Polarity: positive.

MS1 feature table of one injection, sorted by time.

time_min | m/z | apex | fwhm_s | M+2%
0.55 | 316.989 | 6.0e3 | 3 | -
0.55 | 244.968 | 5.2e3 | 3 | -
0.56 | 170.010 | 2.8e4 | 3 | -
0.56 | 110.973 | 2.7e4 | 2 | -
0.56 | 152.000 | 2.7e4 | 2 | -
0.56 | 113.961 | 2.6e4 | 35 | -
0.56 | 188.020 | 2.4e4 | 3 | -
0.56 | 128.983 | 2.2e4 | 2 | -
0.56 | 136.021 | 1.8e4 | 2 | -
0.56 | 154.032 | 7.0e3 | 3 | -
0.56 | 297.012 | 7.0e3 | 2 | -
0.56 | 247.044 | 6.6e3 | 2 | -
0.56 | 206.032 | 5.0e3 | 3 | -
0.56 | 204.120 | 2.4e4 | 2 | -
0.56 | 346.994 | 1.5e4 | 3 | -
0.56 | 392.998 | 5.3e3 | 2 | -
0.57 | 261.057 | 2.2e4 | 3 | -
0.57 | 302.967 | 7.1e3 | 3 | -
0.57 | 279.092 | 5.9e3 | 3 | -
0.57 | 641.698 | 1.2e4 | 5 | -
0.57 | 96.042 | 1.1e4 | 2 | -
0.58 | 337.052 | 5.5e3 | 2 | -
0.58 | 249.042 | 5.1e3 | 5 | -
0.58 | 87.024 | 5.1e3 | 3 | -
0.59 | 265.020 | 3.4e4 | 4 | -
0.59 | 324.043 | 2.7e4 | 2 | 6
0.59 | 317.536 | 5.7e3 | 2 | -
0.59 | 313.049 | 5.5e3 | 4 | -
0.60 | 272.967 | 3.4e4 | 3 | -
0.60 | 401.061 | 9.3e3 | 3 | -
0.60 | 288.027 | 8.3e3 | 2 | -
0.60 | 300.004 | 6.9e3 | 2 | -
0.60 | 137.896 | 7.2e4 | 2 | -
0.60 | 357.036 | 5.9e4 | 2 | -
0.60 | 110.032 | 5.9e4 | 3 | -
0.60 | 311.030 | 5.6e4 | 2 | -
0.60 | 374.025 | 4.5e4 | 2 | -
0.60 | 409.001 | 4.3e4 | 2 | 3
0.60 | 205.018 | 3.4e4 | 3 | -
0.60 | 193.000 | 3.0e4 | 3 | -
